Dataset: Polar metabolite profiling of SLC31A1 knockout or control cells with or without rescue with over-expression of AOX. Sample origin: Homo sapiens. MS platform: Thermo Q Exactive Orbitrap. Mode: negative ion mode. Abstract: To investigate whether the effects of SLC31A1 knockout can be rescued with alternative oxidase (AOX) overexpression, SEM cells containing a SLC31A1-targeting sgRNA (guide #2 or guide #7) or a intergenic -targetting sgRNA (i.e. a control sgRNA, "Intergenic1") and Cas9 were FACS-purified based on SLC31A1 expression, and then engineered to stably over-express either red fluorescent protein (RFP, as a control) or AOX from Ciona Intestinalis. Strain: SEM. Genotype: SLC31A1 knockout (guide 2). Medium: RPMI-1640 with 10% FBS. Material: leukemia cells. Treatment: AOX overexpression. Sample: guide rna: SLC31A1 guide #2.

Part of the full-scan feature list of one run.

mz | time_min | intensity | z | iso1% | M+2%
339.057 | 7.71 | 8.1e4 | - | - | -
493.065 | 7.71 | 8.1e4 | - | - | -
248.047 | 7.71 | 8.1e4 | - | - | -
142.051 | 7.71 | 8.0e4 | - | - | -
189.052 | 7.73 | 2.1e5 | - | - | -
146.025 | 7.73 | 1.3e5 | - | - | -
390.076 | 7.73 | 1.1e5 | - | - | -
201.982 | 7.73 | 1.1e5 | - | - | -
144.002 | 7.73 | 9.1e4 | - | - | -
372.079 | 7.73 | 8.4e4 | - | - | -
380.065 | 7.75 | 1.5e5 | - | - | -
335.011 | 7.75 | 1.2e5 | - | - | -
394.913 | 7.75 | 1.1e5 | - | - | -
112.988 | 7.76 | 3.9e5 | - | - | -
133.014 | 7.76 | 3.0e5 | - | - | -
368.073 | 7.76 | 2.8e5 | - | - | -
84.009 | 7.76 | 1.2e5 | - | - | -
258.023 | 7.76 | 1.1e5 | - | - | -
395.045 | 7.76 | 8.0e4 | - | - | -
231.032 | 7.76 | 7.9e4 | - | - | -
335.001 | 7.78 | 1.6e5 | - | - | -
335.086 | 7.78 | 1.4e5 | - | - | -
71.014 | 7.78 | 7.0e5 | - | - | -
163.016 | 7.78 | 3.8e5 | - | - | -
220.984 | 7.78 | 2.0e5 | - | - | -
124.988 | 7.78 | 2.0e5 | - | - | -
359.084 | 7.78 | 1.1e5 | - | - | -
426.098 | 7.78 | 8.3e4 | - | - | -
225.041 | 7.78 | 7.5e4 | - | - | -
369.014 | 7.81 | 1.3e6 | 1 | 17 | -
219.051 | 7.81 | 8.2e5 | - | - | -
201.052 | 7.81 | 8.0e5 | - | - | -
366.073 | 7.81 | 5.2e5 | - | - | -
267.072 | 7.81 | 1.8e5 | - | - | -
441.089 | 7.81 | 1.5e5 | - | - | -
345.068 | 7.81 | 1.4e5 | - | - | -
247.063 | 7.81 | 1.3e5 | - | - | -
365.084 | 7.81 | 1.3e5 | - | - | -
292.056 | 7.81 | 1.2e5 | - | - | -
289.057 | 7.81 | 1.0e5 | - | - | -
489.089 | 7.81 | 1.0e5 | - | - | -
399.096 | 7.81 | 9.4e4 | - | - | -
271.046 | 7.81 | 7.8e4 | - | - | -
349.040 | 7.83 | 1.3e6 | 1 | 13 | -
446.991 | 7.83 | 3.8e5 | 1 | 20 | -
515.035 | 7.83 | 2.6e5 | 1 | 20 | -
381.067 | 7.83 | 8.1e4 | - | - | -
117.019 | 7.83 | 1.1e6 | - | - | -
167.021 | 7.83 | 3.5e5 | - | - | -
369.085 | 7.83 | 3.5e5 | 1 | 9 | -
356.056 | 7.83 | 2.5e5 | - | - | -
371.030 | 7.83 | 2.3e5 | - | - | -
330.076 | 7.83 | 2.3e5 | - | - | -
365.013 | 7.83 | 1.9e5 | - | - | -
459.100 | 7.83 | 1.4e5 | - | - | -
321.083 | 7.83 | 1.3e5 | - | - | -
222.981 | 7.83 | 1.2e5 | - | - | -
395.084 | 7.83 | 9.0e4 | - | - | -
244.023 | 7.83 | 8.5e4 | - | - | -
393.068 | 7.83 | 8.4e4 | - | - | -
319.049 | 7.83 | 8.3e4 | - | - | -
101.024 | 7.86 | 1.3e6 | - | - | -
228.994 | 7.86 | 8.1e5 | - | - | -
135.021 | 7.86 | 4.3e5 | - | - | -
249.042 | 7.86 | 4.2e5 | - | - | -
228.010 | 7.86 | 3.1e5 | - | - | -
335.062 | 7.86 | 2.5e5 | - | - | -
351.056 | 7.86 | 2.3e5 | 1 | 39 | -
293.069 | 7.86 | 1.6e5 | - | - | -
342.021 | 7.86 | 1.2e5 | - | - | -
264.062 | 7.86 | 1.2e5 | - | - | -
357.068 | 7.86 | 1.2e5 | - | - | -
378.077 | 7.86 | 9.2e4 | - | - | -
343.068 | 7.86 | 8.2e4 | - | - | -
247.027 | 7.88 | 8.7e4 | - | - | -
329.073 | 7.88 | 1.4e6 | - | - | -
185.009 | 7.88 | 1.2e6 | - | - | -
134.987 | 7.88 | 8.0e5 | - | - | -
338.078 | 7.88 | 6.8e5 | - | - | -
376.051 | 7.88 | 3.0e5 | - | - | -
418.996 | 7.88 | 2.6e5 | 1 | 16 | -
166.032 | 7.88 | 1.7e5 | - | - | -
394.009 | 7.88 | 1.6e5 | - | - | -
331.088 | 7.88 | 1.4e5 | - | - | -
325.998 | 7.88 | 1.2e5 | - | - | -
359.063 | 7.88 | 1.0e5 | - | - | -
455.116 | 7.88 | 9.1e4 | - | - | -
487.040 | 7.90 | 3.8e5 | 1 | 13 | -
431.051 | 7.90 | 9.5e4 | - | - | -
341.019 | 7.91 | 1.5e6 | - | - | -
71.014 | 7.91 | 1.2e6 | - | - | -
263.058 | 7.91 | 9.5e5 | - | - | -
321.046 | 7.91 | 8.6e5 | 1 | 25 | -
211.001 | 7.91 | 6.5e5 | - | - | -
213.982 | 7.91 | 4.7e5 | - | - | -
323.008 | 7.91 | 4.1e5 | - | - | -
340.078 | 7.91 | 4.1e5 | - | - | -
459.045 | 7.91 | 4.1e5 | - | - | -
189.041 | 7.91 | 3.4e5 | - | - | -
343.035 | 7.91 | 2.9e5 | 1 | 8 | -
295.013 | 7.91 | 2.9e5 | - | - | -
192.989 | 7.91 | 2.6e5 | - | - | -
391.001 | 7.91 | 2.6e5 | - | - | -
195.811 | 7.91 | 2.3e5 | - | - | -
323.026 | 7.91 | 1.9e5 | - | - | -
449.075 | 7.91 | 1.8e5 | - | - | -
325.059 | 7.91 | 1.6e5 | - | - | -
353.037 | 7.91 | 1.6e5 | - | - | -
248.047 | 7.91 | 1.2e5 | - | - | -
294.054 | 7.91 | 1.2e5 | - | - | -
351.075 | 7.91 | 1.2e5 | - | - | -
275.013 | 7.91 | 1.1e5 | - | - | -
313.023 | 7.93 | 1.4e6 | 1 | 21 | 9
316.991 | 7.93 | 6.2e5 | 1 | 8 | 16
326.073 | 7.93 | 3.1e5 | - | - | -
354.069 | 7.93 | 3.0e5 | - | - | -
197.808 | 7.93 | 2.3e5 | - | - | -
381.081 | 7.93 | 1.9e5 | - | - | -
423.079 | 7.93 | 1.9e5 | - | - | -
230.067 | 7.93 | 1.8e5 | - | - | -
237.062 | 7.93 | 1.5e5 | - | - | -
258.985 | 7.93 | 1.3e5 | - | - | -
491.100 | 7.93 | 1.2e5 | - | - | -
226.012 | 7.95 | 6.7e5 | - | - | -
249.025 | 7.96 | 1.4e6 | - | - | -
273.073 | 7.96 | 6.4e5 | - | - | -
343.052 | 7.96 | 2.2e5 | - | - | -
312.066 | 7.96 | 2.2e5 | - | - | -
322.996 | 7.96 | 1.8e5 | - | - | -
382.064 | 7.96 | 1.3e5 | - | - | -
357.030 | 7.96 | 1.3e5 | - | - | -
319.995 | 7.96 | 1.3e5 | - | - | -
405.087 | 7.96 | 1.3e5 | - | - | -
377.035 | 7.96 | 1.3e5 | - | - | -
276.988 | 7.96 | 1.2e5 | - | - | -
296.015 | 7.96 | 1.2e5 | - | - | -
433.063 | 7.96 | 1.1e5 | - | - | -
392.093 | 7.96 | 1.1e5 | - | - | -
144.966 | 7.98 | 1.0e6 | - | - | -
134.986 | 7.98 | 9.2e5 | - | - | -
158.994 | 7.98 | 3.5e5 | - | - | -
112.988 | 7.98 | 3.3e5 | - | - | -
305.016 | 7.98 | 3.0e5 | - | - | -
395.064 | 7.98 | 2.0e5 | - | - | -
315.057 | 7.98 | 1.8e5 | - | - | -
322.002 | 7.98 | 1.6e5 | - | - | -
244.023 | 7.98 | 1.5e5 | - | - | -
421.079 | 7.98 | 1.4e5 | - | - | -
229.083 | 7.98 | 1.1e5 | - | - | -
350.976 | 7.98 | 1.1e5 | - | - | -
214.997 | 8.01 | 7.7e5 | - | - | -
202.036 | 8.01 | 5.1e5 | - | - | -
246.047 | 8.01 | 3.1e5 | - | - | -
321.028 | 8.01 | 1.5e5 | - | - | -
417.068 | 8.01 | 1.5e5 | - | - | -
441.035 | 8.01 | 1.5e5 | - | - | -
316.068 | 8.01 | 1.2e5 | - | - | -
428.096 | 8.01 | 1.1e5 | - | - | -
383.047 | 8.03 | 1.4e6 | 1 | 11 | 3
365.054 | 8.03 | 1.4e6 | 1 | 19 | -
118.051 | 8.03 | 1.3e6 | - | - | -
362.041 | 8.03 | 1.1e6 | - | - | -
210.983 | 8.03 | 6.1e5 | - | - | -
288.041 | 8.03 | 4.8e5 | - | - | -
178.992 | 8.03 | 3.4e5 | - | - | -
152.996 | 8.03 | 3.3e5 | - | - | -
364.058 | 8.03 | 3.2e5 | - | - | -
375.998 | 8.03 | 2.7e5 | - | - | -
351.094 | 8.03 | 2.3e5 | 1 | 10 | -
250.029 | 8.03 | 2.2e5 | - | - | -
309.083 | 8.03 | 2.0e5 | - | - | -
469.030 | 8.03 | 1.8e5 | - | - | -
357.058 | 8.03 | 1.6e5 | - | - | -
395.084 | 8.03 | 1.6e5 | - | - | -
276.073 | 8.03 | 1.6e5 | - | - | -
469.083 | 8.03 | 1.6e5 | - | - | -
405.029 | 8.03 | 1.6e5 | - | - | -
393.046 | 8.03 | 1.2e5 | - | - | -
341.074 | 8.03 | 1.2e5 | - | - | -
299.038 | 8.03 | 1.1e5 | - | - | -
149.045 | 8.06 | 6.6e5 | - | - | -
390.036 | 8.06 | 6.0e5 | - | - | -
345.028 | 8.06 | 5.2e5 | - | - | -
348.058 | 8.06 | 3.6e5 | - | - | -
371.047 | 8.06 | 2.9e5 | - | - | -
305.032 | 8.06 | 2.6e5 | - | - | -
229.959 | 8.06 | 2.2e5 | - | - | -
290.069 | 8.06 | 2.1e5 | - | - | -
202.973 | 8.06 | 2.1e5 | - | - | -
283.056 | 8.06 | 2.1e5 | - | - | -
321.083 | 8.06 | 2.1e5 | - | - | -
366.073 | 8.06 | 1.9e5 | - | - | -
264.073 | 8.06 | 1.9e5 | - | - | -
389.051 | 8.06 | 1.6e5 | - | - | -
406.994 | 8.06 | 1.4e5 | - | - | -
457.059 | 8.06 | 1.2e5 | - | - | -
344.031 | 8.08 | 1.4e5 | - | - | -
317.033 | 8.08 | 6.8e5 | 1 | 16 | -
130.023 | 8.08 | 6.5e5 | - | - | -
124.988 | 8.08 | 2.8e5 | - | - | -
